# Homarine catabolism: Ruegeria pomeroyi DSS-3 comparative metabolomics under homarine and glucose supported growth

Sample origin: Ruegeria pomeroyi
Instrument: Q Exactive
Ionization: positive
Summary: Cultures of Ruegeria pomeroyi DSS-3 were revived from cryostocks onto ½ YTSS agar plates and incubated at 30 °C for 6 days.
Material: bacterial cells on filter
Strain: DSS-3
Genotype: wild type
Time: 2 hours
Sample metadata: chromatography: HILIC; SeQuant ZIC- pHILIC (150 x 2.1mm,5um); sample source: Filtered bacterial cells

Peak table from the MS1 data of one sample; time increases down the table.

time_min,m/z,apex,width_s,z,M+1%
1.53,123.3972,4.1e4,7,-,-
1.54,290.1599,1.7e5,16,-,-
1.54,428.2858,1.1e5,11,-,-
1.54,444.3170,9.0e4,13,-,-
1.54,249.1851,7.4e4,20,-,-
1.54,452.2127,7.2e4,14,-,-
1.54,93.0220,6.9e4,151,-,-
1.54,424.2174,6.6e4,13,-,-
1.54,95.0861,5.7e4,31,-,-
1.54,398.3006,5.2e4,6,-,-
1.54,116.0532,5.2e4,13,-,-
1.54,422.2392,4.8e4,9,-,-
1.54,202.1439,4.6e4,12,-,-
1.54,307.1747,4.3e4,7,-,-
1.54,227.2006,4.0e4,7,-,-
1.56,308.1705,1.3e5,11,-,-
1.56,396.2234,1.1e5,22,-,-
1.56,414.3060,8.1e4,18,-,-
1.56,305.1595,6.6e4,11,-,-
1.56,150.0268,6.3e4,14,-,-
1.56,171.1381,6.2e4,15,-,-
1.56,358.2374,4.6e4,6,-,-
1.56,98.9846,4.5e4,16,-,-
1.56,304.1904,4.2e4,10,-,-
1.57,266.1961,1.3e5,13,-,-
1.57,195.1382,9.5e4,15,-,-
1.57,332.1864,9.4e4,27,-,-
1.57,386.2750,7.6e4,17,-,-
1.57,274.1650,7.4e4,12,-,-
1.57,181.1224,6.6e4,16,-,-
1.57,414.2694,6.5e4,14,-,-
1.57,356.2642,6.5e4,11,-,-
1.57,148.1122,5.7e4,28,-,-
1.57,191.1642,5.7e4,13,-,-
1.57,304.1754,5.5e4,13,-,-
1.57,381.2675,5.1e4,5,-,-
1.57,330.1911,4.6e4,10,-,-
1.59,277.1284,1.4e5,9,-,-
1.59,230.1752,1.4e5,14,-,-
1.59,276.1443,1.0e5,14,-,-
1.59,354.2126,8.9e4,14,-,-
1.59,123.0807,6.7e4,29,-,-
1.59,425.3112,6.7e4,8,-,-
1.59,318.1550,6.1e4,8,-,-
1.60,327.1415,1.3e5,9,-,-
1.60,115.0757,1.3e5,17,-,-
1.60,211.0966,1.2e5,13,-,-
1.60,163.0754,1.1e5,17,-,-
1.60,310.1860,9.6e4,20,-,-
1.60,101.0602,9.3e4,23,-,-
1.60,264.1806,8.5e4,13,-,-
1.60,259.1177,8.4e4,15,-,-
1.60,173.0810,8.4e4,11,-,-
1.60,398.2023,7.5e4,17,-,-
1.60,442.2284,7.5e4,19,-,-
1.60,363.2129,7.3e4,9,-,-
1.60,259.1476,7.2e4,17,-,-
1.60,222.1434,7.2e4,14,-,-
1.60,153.0911,6.9e4,17,-,-
1.60,416.2854,6.8e4,13,-,-
1.60,398.2390,6.6e4,14,-,-
1.60,219.1745,6.4e4,10,-,-
1.60,211.1694,6.0e4,19,-,-
1.60,452.2656,5.6e4,7,-,-
1.60,211.1330,5.5e4,16,-,-
1.60,440.2123,4.2e4,6,-,-
1.60,295.2104,4.1e4,7,-,-
1.62,296.2069,1.5e5,15,-,-
1.62,229.1072,1.2e5,16,-,-
1.62,346.2223,1.2e5,17,-,-
1.62,222.1337,8.9e4,10,-,-
1.62,144.1384,8.1e4,11,-,-
1.62,370.2438,7.9e4,11,-,-
1.62,231.1591,7.6e4,15,-,-
1.62,239.1280,7.1e4,17,-,-
1.62,307.1866,6.9e4,8,-,-
1.62,384.2589,6.9e4,16,-,-
1.62,412.1816,6.5e4,14,-,-
1.62,324.1657,5.9e4,27,-,-
1.62,534.3480,5.6e4,7,-,-
1.62,378.2638,5.3e4,9,-,-
1.62,241.1071,4.8e4,5,-,-
1.62,171.1017,4.5e4,5,-,-
1.62,87.0447,3.9e4,8,-,-
1.62,109.0652,3.9e4,20,-,-
1.63,158.1541,1.6e5,15,-,-
1.63,322.1497,1.4e5,13,-,-
1.63,234.1338,1.2e5,12,-,-
1.63,312.1655,1.1e5,12,-,-
1.63,460.3115,8.8e4,14,-,-
1.63,350.1812,7.6e4,20,-,-
1.63,400.2543,6.7e4,14,-,-
1.63,346.1861,6.6e4,11,-,-
1.63,169.1225,6.4e4,16,-,-
1.63,368.1918,5.6e4,7,-,-
1.63,274.2741,5.6e4,30,-,-
1.63,165.0912,5.1e4,14,-,-
1.63,197.1538,3.9e4,4,-,-
1.63,396.3951,3.7e4,10,-,-
1.65,354.1762,1.1e5,27,-,-
1.65,149.0598,8.8e4,15,-,-
1.65,205.1073,8.8e4,10,-,-
1.65,490.3220,8.3e4,13,-,-
1.65,209.1537,7.8e4,19,-,-
1.65,254.1599,7.5e4,11,-,-
1.65,125.0824,7.5e4,47,-,-
1.65,137.1156,6.6e4,42,-,-
1.65,97.0653,5.9e4,21,-,-
1.65,169.0861,5.3e4,9,-,-
1.65,111.0808,5.1e4,15,-,-
1.65,133.1014,5.0e4,13,-,-
1.65,182.1541,4.2e4,13,-,-
1.65,199.1695,4.2e4,7,-,-
1.65,518.3538,3.6e4,5,-,-
1.66,370.2075,1.5e5,12,-,-
1.66,187.1266,5.4e4,7,-,-
1.66,237.1334,4.9e4,10,-,-
1.66,88.0512,4.8e4,87,-,-
1.66,311.2330,4.6e4,7,-,-
1.66,283.1692,4.5e4,6,-,-
1.66,396.1866,4.1e4,15,-,-
1.66,484.2399,4.0e4,14,-,-
1.68,180.1595,1.6e5,11,-,-
1.68,342.2489,1.1e5,15,-,-
1.68,416.2490,8.3e4,16,-,-
1.68,227.1641,6.8e4,15,-,-
1.68,338.1959,6.2e4,8,-,-
1.68,177.1124,5.2e4,10,-,-
1.68,298.1863,5.0e4,11,-,-
1.68,149.0963,3.8e4,25,-,-
1.69,282.1912,1.5e5,12,-,-
1.69,282.1549,1.3e5,15,-,-
1.69,123.1171,9.0e4,18,-,-
1.69,200.1647,9.0e4,13,-,-
1.69,140.0819,7.1e4,11,-,-
1.69,198.1490,6.7e4,42,-,-
1.69,280.1394,6.1e4,12,-,-
1.69,107.0859,5.7e4,21,-,-
1.69,237.1698,5.7e4,7,-,-
1.69,484.3482,4.6e4,13,-,-
1.69,304.1389,4.6e4,11,-,-
1.69,328.2333,4.2e4,13,-,-
1.69,164.1071,3.9e4,10,-,-
1.69,250.1292,3.8e4,7,-,-
1.69,424.1819,3.4e4,11,-,-
1.69,356.1550,3.3e4,7,-,-
1.71,340.1604,1.4e5,18,-,-
1.71,191.1279,8.7e4,21,-,-
1.71,107.0707,6.0e4,14,-,-
1.71,208.1545,5.2e4,12,-,-
1.71,155.1068,4.2e4,17,-,-
1.71,534.2757,4.1e4,12,-,-
1.73,520.3336,1.1e5,21,-,-
1.73,428.2127,9.8e4,17,-,-
1.73,149.1174,9.2e4,12,-,-
1.73,372.2231,8.9e4,13,-,-
1.73,183.1018,7.5e4,13,-,-
1.73,372.2592,6.3e4,12,-,-
1.73,263.1279,5.4e4,17,-,-
1.73,130.1229,4.5e4,12,-,-
1.73,292.1757,3.1e4,8,-,-
1.74,184.0606,1.3e5,6,-,-
1.74,302.1963,1.2e5,11,-,-
1.74,73.0655,8.6e4,12,-,-
1.74,180.1020,7.7e4,12,-,-
1.74,198.1854,7.7e4,21,-,-
1.74,402.2692,7.4e4,22,-,-
1.74,400.1303,6.4e4,9,-,-
1.74,340.1970,5.7e4,18,-,-
1.76,405.0860,7.8e4,8,-,-
1.76,216.1960,6.2e4,16,-,-
1.76,394.1710,6.2e4,10,-,-
1.76,310.1497,5.3e4,20,-,-
1.76,186.1490,5.2e4,18,-,-
1.76,221.1700,4.7e4,15,-,-
1.76,212.1647,4.2e4,8,-,-
1.76,203.0623,2.7e4,7,-,-
1.77,219.0571,1.3e5,7,-,-
1.77,328.1969,1.0e5,10,-,-
1.77,358.2442,7.3e4,12,-,-
1.77,260.1858,4.1e4,13,-,-
1.77,171.1381,4.0e4,23,-,-
1.77,154.1227,3.8e4,21,-,-
1.77,117.0914,3.6e4,11,-,-
1.77,229.1994,3.3e4,29,-,-
1.77,141.0912,2.8e4,16,-,-
1.77,139.0755,2.2e4,7,-,-
1.79,210.1702,8.1e4,8,-,-
1.79,264.1443,4.9e4,11,-,-
1.79,120.0811,3.9e4,8,-,-
1.79,182.1178,3.8e4,22,-,-
1.79,252.1443,3.8e4,7,-,-
1.79,211.1443,2.5e4,11,-,-
1.79,199.1695,2.3e4,12,-,-
1.80,268.1756,1.3e5,15,-,-
1.80,326.1811,5.8e4,16,-,-
1.80,314.2175,4.3e4,11,-,-
1.80,140.1071,3.6e4,28,-,-
1.80,194.1542,3.5e4,12,-,-
1.80,137.1075,3.2e4,26,-,-
